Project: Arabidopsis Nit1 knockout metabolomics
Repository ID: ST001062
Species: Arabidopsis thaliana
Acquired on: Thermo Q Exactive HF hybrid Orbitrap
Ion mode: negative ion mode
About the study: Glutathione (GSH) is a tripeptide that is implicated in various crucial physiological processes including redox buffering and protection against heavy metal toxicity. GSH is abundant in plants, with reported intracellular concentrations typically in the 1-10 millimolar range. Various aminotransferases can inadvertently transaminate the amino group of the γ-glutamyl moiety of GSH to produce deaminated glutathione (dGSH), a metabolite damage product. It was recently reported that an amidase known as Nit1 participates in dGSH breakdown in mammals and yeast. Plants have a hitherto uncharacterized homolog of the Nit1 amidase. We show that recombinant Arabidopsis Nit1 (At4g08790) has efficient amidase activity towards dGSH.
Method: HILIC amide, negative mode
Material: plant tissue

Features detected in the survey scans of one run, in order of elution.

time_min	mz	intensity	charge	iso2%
2.45	61.725	5.8e5	-	-
2.46	274.120	4.7e6	1	-
2.48	286.897	1.3e6	-	-
2.48	432.155	8.4e5	-	-
2.49	425.069	1.4e6	-	-
2.49	62.251	4.7e5	-	-
2.49	163.043	4.2e5	-	-
2.51	263.016	2.3e6	-	-
2.51	200.020	6.6e5	-	-
2.52	61.580	1.0e6	-	-
2.52	62.397	9.5e5	-	-
2.55	415.100	1.7e6	-	-
2.55	346.078	1.1e6	-	-
2.58	103.919	1.8e6	-	-
2.58	450.188	1.5e6	-	-
2.58	195.052	1.5e6	-	-
2.59	62.399	5.6e5	-	-
2.63	420.152	1.2e6	1	-
2.63	432.188	2.4e6	-	-
2.63	303.887	1.5e6	-	-
2.63	200.020	6.5e5	-	-
2.64	124.983	1.9e6	-	-
2.65	62.587	1.7e6	-	-
2.66	62.399	4.6e5	-	-
2.68	61.396	1.4e6	-	-
2.68	446.167	1.2e6	-	-
2.68	242.899	7.8e5	-	-
2.68	362.073	7.3e5	-	-
2.69	62.588	1.8e6	-	-
2.72	144.922	5.1e5	-	-
2.73	61.395	2.0e6	-	-
2.75	396.105	1.2e6	-	-
2.75	110.975	7.6e5	-	-
2.75	62.588	1.9e6	-	-
2.80	209.949	7.2e5	-	-
2.82	415.049	1.3e6	-	-
2.82	446.167	9.3e5	-	-
2.82	286.897	8.1e5	-	-
2.83	175.024	3.7e6	-	-
2.83	324.057	1.7e6	-	-
2.83	116.927	8.1e5	-	-
2.84	162.939	4.2e6	-	-
2.84	162.913	9.0e5	-	-
2.85	269.907	4.4e6	-	-
2.85	239.904	3.2e6	-	-
2.85	282.902	1.2e6	-	-
2.85	337.130	1.2e6	-	-
2.85	159.886	7.2e5	-	-
2.85	60.474	6.1e5	-	-
2.85	265.912	1.7e6	-	-
2.85	193.910	8.0e5	-	-
2.86	200.020	1.2e6	-	-
2.86	215.092	6.5e5	-	-
2.86	239.916	5.5e5	-	-
2.86	254.016	5.3e5	-	-
2.87	345.047	3.5e5	-	-
2.87	62.587	2.1e6	-	-
2.87	197.906	6.7e5	-	-
2.88	217.035	8.2e5	-	-
2.91	112.027	1.8e6	-	-
2.93	385.114	3.3e6	1	-
2.93	299.892	6.1e5	-	-
2.93	247.892	3.5e5	-	-
2.95	112.030	8.9e5	-	-
2.95	582.184	1.1e6	-	-
2.95	212.075	1.1e6	-	-
2.98	61.396	1.8e6	-	-
3.00	642.205	7.4e5	-	-
3.08	103.919	2.8e6	-	-
3.08	303.887	2.2e6	-	-
3.08	237.140	1.4e6	-	-
3.08	282.902	1.2e6	-	-
3.08	100.932	9.0e5	-	-
3.08	115.920	7.6e5	-	-
3.08	299.893	7.0e5	-	-
3.09	560.275	5.0e6	1	-
3.09	263.016	1.2e6	-	-
3.09	229.081	1.2e6	-	-
3.10	726.371	4.0e5	-	-
3.10	267.911	3.8e5	-	-
3.11	247.892	7.0e5	-	-
3.13	144.922	6.5e5	-	-
3.13	197.906	8.3e5	-	-
3.14	103.919	2.5e6	-	-
3.14	61.395	2.2e6	-	-
3.14	240.036	2.0e6	-	-
3.14	207.918	7.9e5	-	-
3.14	200.020	6.2e5	-	-
3.17	203.019	1.4e6	-	-
3.17	62.388	3.2e5	-	-
3.18	209.949	3.5e5	-	-
3.19	61.395	1.8e6	-	-
3.19	464.178	7.4e5	-	-
3.22	213.916	4.0e6	-	-
3.22	269.907	3.4e6	-	-
3.22	103.919	3.3e6	-	-
3.22	61.395	2.4e6	-	-
3.22	175.024	2.2e6	-	-
3.22	265.912	1.8e6	-	-
3.22	415.049	6.9e5	-	-
3.22	199.901	3.8e5	-	-
3.23	164.937	3.9e5	-	-
3.25	247.893	5.5e5	-	-
3.30	451.202	1.4e6	-	-
3.30	212.004	4.0e5	-	-
3.30	269.907	3.5e6	-	-
3.31	61.395	2.5e6	-	-
3.32	334.011	4.0e5	-	-
3.33	115.920	3.5e5	-	-
3.33	248.894	3.2e5	-	-
3.34	112.029	3.5e5	-	-
3.36	416.084	5.2e6	1	-
3.39	62.399	7.9e5	-	-
3.39	60.475	4.2e5	-	-
3.39	230.013	3.0e6	-	-
3.39	450.115	3.0e6	-	-
3.39	269.907	2.9e6	-	-
3.39	353.088	7.4e5	-	-
3.39	112.028	5.5e5	-	-
3.41	61.579	8.0e5	-	-
3.41	144.922	3.6e5	-	-
3.43	182.045	1.1e6	-	-
3.44	265.912	1.4e6	-	-
3.49	280.046	7.2e5	-	-
3.51	450.200	1.8e6	-	-
3.51	397.147	8.6e5	-	-
3.52	247.893	6.9e5	-	-
3.53	247.948	3.8e6	-	-
3.53	209.949	3.3e5	-	-
3.53	223.036	1.4e6	-	-
3.54	62.587	2.5e6	-	-
3.54	61.395	2.4e6	-	-
3.54	422.131	3.8e5	-	-
3.56	62.399	8.0e5	-	-
3.58	385.089	4.6e6	-	-
3.58	124.983	3.9e6	-	-
3.58	103.919	3.3e6	-	-
3.58	269.907	3.3e6	-	-
3.58	240.902	3.1e6	-	-
3.58	186.905	2.1e6	-	-
3.58	303.887	1.8e6	-	-
3.58	282.902	1.8e6	-	-
3.58	162.913	1.7e6	-	-
3.58	265.912	1.6e6	-	-
3.58	116.927	1.4e6	-	-
3.58	149.912	1.4e6	-	-
3.58	197.906	1.3e6	-	-
3.58	115.920	1.1e6	-	-
3.58	242.899	9.0e5	-	-
3.58	464.178	8.4e5	-	-
3.58	188.903	7.0e5	-	-
3.58	164.937	6.9e5	-	-
3.58	60.474	5.9e5	-	-
3.58	199.901	4.0e5	-	-
3.59	193.910	9.8e5	-	-
3.60	61.395	2.5e6	-	-
3.60	256.046	1.6e6	-	-
3.60	386.093	8.4e5	-	-
3.61	305.070	4.2e6	-	-
3.61	265.896	2.4e6	-	-
3.61	145.013	1.6e6	-	-
3.61	291.090	1.3e6	-	-
3.61	252.088	1.0e6	-	-
3.61	101.023	7.9e5	-	-
3.61	183.029	4.4e5	-	-
3.61	199.024	4.1e5	-	-
3.61	236.056	3.6e5	-	-
3.62	154.014	4.5e6	-	-
3.62	309.101	4.4e6	-	-
3.62	221.045	3.7e6	1	-
3.62	281.070	3.7e6	-	-
3.62	203.997	2.6e6	-	-
3.62	295.086	2.2e6	-	-
3.62	164.986	2.1e6	-	-
3.62	289.021	1.8e6	-	-
3.62	200.020	1.8e6	-	-
3.62	184.025	1.5e6	-	-
3.62	234.917	1.2e6	-	-
3.62	741.474	1.1e6	1	-
3.62	743.488	1.0e6	-	-
3.62	261.080	1.0e6	-	-
3.62	127.003	9.5e5	-	-
3.62	214.035	6.4e5	-	-
3.62	151.043	6.3e5	-	-
3.62	138.019	6.2e5	-	-
3.62	208.025	5.3e5	-	-
3.62	263.016	1.5e6	-	-
3.62	115.003	1.5e6	-	-
3.62	100.932	1.3e6	-	-
3.62	254.948	6.3e5	-	-
3.62	133.013	4.1e5	-	-
3.64	91.002	1.7e6	-	-
3.64	132.867	7.1e5	-	-
3.65	100.932	1.6e6	-	-
3.66	214.880	4.1e6	1	30
3.66	199.805	2.4e6	-	-
3.66	322.093	1.9e6	1	-
3.66	222.830	8.3e5	-	-
3.66	636.134	8.0e5	1	11
3.66	224.827	7.6e5	-	-
3.66	99.008	5.9e5	-	-
3.66	187.041	5.4e5	-	-
3.66	201.802	5.1e5	-	-
3.66	133.066	3.4e5	-	-
3.67	197.807	4.7e6	-	-
3.67	195.810	3.7e6	-	-
3.67	385.114	9.0e5	-	-
3.67	243.968	6.1e5	-	-
3.67	213.889	4.7e5	-	-
3.67	218.103	4.7e5	-	-
3.67	198.021	4.2e5	-	-
3.71	416.084	3.3e6	-	-
3.71	399.094	3.1e6	1	4
3.71	192.033	1.7e6	-	-
3.71	433.209	1.5e6	1	4
3.71	152.034	7.1e5	-	-
3.71	90.027	6.8e5	-	-
3.71	191.034	5.4e5	1	-
3.71	161.081	4.6e5	1	-
3.71	605.240	4.4e5	-	-
3.71	319.996	4.3e5	-	-
3.71	112.987	3.6e5	-	-
3.71	171.946	3.3e5	-	-
3.71	304.022	3.2e5	-	-
3.72	280.047	2.4e6	1	2
3.72	91.002	1.8e6	-	-
3.72	389.065	3.5e5	1	32
3.74	128.009	1.3e6	-	-
3.74	220.048	7.1e5	-	-
3.74	108.975	4.9e5	-	-
3.74	221.040	3.8e5	-	-
3.75	99.008	5.9e5	-	-
3.76	159.029	7.8e5	1	-
3.76	461.077	4.1e5	-	-
3.78	108.975	1.3e6	-	-
3.78	132.867	7.7e5	-	-
3.78	388.035	3.7e5	1	-
3.80	100.932	1.7e6	-	-
3.80	142.998	1.4e6	-	-
3.80	129.018	1.2e6	-	-
3.80	344.099	1.0e6	1	-
3.80	134.894	5.7e5	-	-
3.80	405.141	5.7e5	1	-
3.80	144.922	5.4e5	-	-
3.80	107.979	3.2e5	-	-
3.81	91.002	1.8e6	-	-
3.81	128.009	1.3e6	1	-
3.83	118.022	9.7e5	-	-
3.83	79.956	3.2e5	-	-
3.83	99.008	1.3e6	-	-
3.83	106.982	4.7e5	-	-
3.84	122.975	1.8e6	-	-
3.84	91.002	1.8e6	-	-
3.84	236.951	9.1e5	-	-
3.84	299.008	6.7e5	1	-
3.84	119.022	6.6e5	-	-
3.84	106.959	3.3e5	-	-
3.85	493.176	4.7e6	1	3
3.85	431.193	4.3e6	1	-
3.85	252.925	9.0e5	-	-
3.85	495.155	5.9e5	1	-
3.85	191.958	5.4e5	-	-
3.85	509.170	5.2e5	1	-
3.85	207.932	4.7e5	-	-
3.86	309.119	4.5e5	-	-
3.87	122.024	4.8e5	-	-
3.89	91.002	1.7e6	-	-
3.90	216.944	8.5e5	-	-
3.90	235.918	3.3e5	-	-
3.90	233.934	3.5e5	-	-
3.91	421.164	8.6e5	1	42
3.91	503.214	6.3e5	1	-
3.91	201.996	4.6e5	-	-
3.91	241.884	4.2e5	-	-
3.91	217.971	3.6e5	-	-
3.92	122.975	2.8e6	-	-
3.92	128.931	6.5e5	-	-
3.92	273.002	6.0e5	-	-
3.93	72.992	4.5e6	-	-
3.93	279.858	1.3e6	1	31
3.93	132.867	1.2e6	-	-
3.93	309.047	6.5e5	-	-
3.94	257.028	5.2e5	-	-
3.94	217.071	4.1e5	-	-
3.94	131.034	3.4e5	-	-
3.95	122.975	2.9e6	-	-
3.95	277.861	1.5e6	-	-
3.95	115.003	9.2e5	-	-
3.95	450.162	5.4e5	1	-
3.95	464.178	4.7e5	-	-
3.96	106.980	4.2e6	-	-
3.96	100.003	2.7e6	-	-
3.96	129.018	1.2e6	-	-
3.96	146.965	1.1e6	-	-
3.96	394.099	1.1e6	-	-
3.96	162.939	7.1e5	-	-
3.96	189.076	5.8e5	1	-
3.96	173.045	5.0e5	-	-
3.96	367.080	4.4e5	-	-
3.96	117.024	9.7e5	-	-
3.99	253.093	3.9e6	1	2
3.99	72.992	3.3e6	-	-
3.99	377.109	2.5e6	1	4
3.99	231.932	7.1e5	-	-
3.99	364.089	6.9e5	-	-
3.99	240.036	5.5e5	1	-
3.99	149.045	5.1e5	-	-
3.99	226.108	4.9e5	-	-
3.99	113.023	3.3e5	-	-
4.00	91.002	1.7e6	-	-
4.00	167.045	8.7e5	1	-
4.01	171.029	3.4e5	-	-
4.02	118.022	2.0e6	-	-
4.02	213.017	4.2e5	-	-
4.04	135.065	4.8e5	-	-
4.04	181.071	3.1e6	1	2
4.04	132.867	1.2e6	-	-
4.05	255.822	5.3e5	-	-
4.06	100.932	1.5e6	-	-
4.06	133.050	7.3e5	-	-
4.06	257.819	5.0e5	-	-
4.08	122.975	3.1e6	-	-
4.08	72.992	2.7e6	-	-
4.08	335.073	3.4e5	-	-
4.08	272.078	3.4e5	-	-
4.08	322.093	3.1e6	1	3
4.08	385.089	8.5e5	1	-
4.08	337.070	4.8e5	1	50
4.09	352.104	3.8e5	-	-
4.10	147.065	3.8e6	1	-
4.10	347.099	3.0e6	1	3
4.10	387.166	2.2e6	-	-
4.10	177.040	1.6e6	-	-
4.10	106.980	8.5e5	-	-
4.10	431.157	4.4e5	-	-
4.11	187.860	2.7e6	1	66
4.11	111.008	5.6e5	-	-
4.11	350.038	4.2e5	1	-
4.11	141.867	3.4e5	-	-
4.13	377.101	4.9e6	1	31
4.13	404.120	3.7e6	1	3
4.13	424.147	5.2e5	1	-
4.13	388.170	4.9e5	1	-
4.13	146.938	4.3e5	-	-
4.13	179.071	3.2e5	-	-
4.14	72.992	2.8e6	-	-
4.14	100.003	2.0e6	-	-
4.14	99.008	2.0e6	-	-
4.14	133.050	1.3e6	1	-
4.14	71.013	8.4e5	-	-
4.14	190.928	5.0e5	-	-
4.15	129.018	2.1e6	-	-
4.15	287.041	1.8e6	-	-
4.15	85.028	6.5e5	-	-
4.15	253.039	5.3e5	-	-
4.15	186.113	3.8e5	-	-
4.16	417.141	3.5e6	1	4
4.16	91.002	2.0e6	-	-
4.16	189.076	8.5e5	1	-
4.17	162.838	1.4e6	-	-
4.17	351.862	8.1e5	-	-
4.17	353.859	7.5e5	-	-
4.17	315.885	5.3e5	-	-
4.17	164.835	4.9e5	-	-
4.17	263.060	4.2e5	-	-
4.17	357.120	3.7e5	-	-
4.17	317.882	3.7e5	-	-
4.18	71.013	3.5e6	-	-
4.18	101.023	6.8e5	-	-
4.19	211.028	3.3e5	-	-
4.20	292.031	1.8e6	-	-
4.20	217.071	1.5e6	1	-
4.20	140.985	8.3e5	-	-
4.20	243.051	5.0e5	-	-
4.20	100.003	2.3e6	-	-
4.20	100.932	1.2e6	-	-
4.20	309.047	6.2e5	1	-
4.21	281.052	1.1e6	-	-
4.22	345.119	7.0e5	-	-
4.22	117.018	3.6e6	-	-
4.23	72.992	1.5e6	-	-
4.23	263.041	4.1e5	-	-
4.23	61.996	3.3e5	-	-
4.24	83.013	2.2e6	-	-
4.24	132.867	1.7e6	-	-
4.24	159.029	1.2e6	-	-
4.24	391.033	1.1e6	-	-
4.24	458.153	4.5e5	-	-
4.24	68.997	4.2e5	-	-
4.24	309.102	4.0e5	-	-
4.25	91.002	1.9e6	-	-
4.25	361.151	1.7e6	1	-
4.25	208.985	1.7e6	1	30
4.25	134.864	1.1e6	-	-
4.25	469.082	1.0e6	1	-
4.25	385.151	1.0e6	1	-
4.25	124.987	9.8e5	-	-
4.25	140.009	8.8e5	-	-
4.25	315.003	7.5e5	-	-
4.25	155.009	5.8e5	-	-
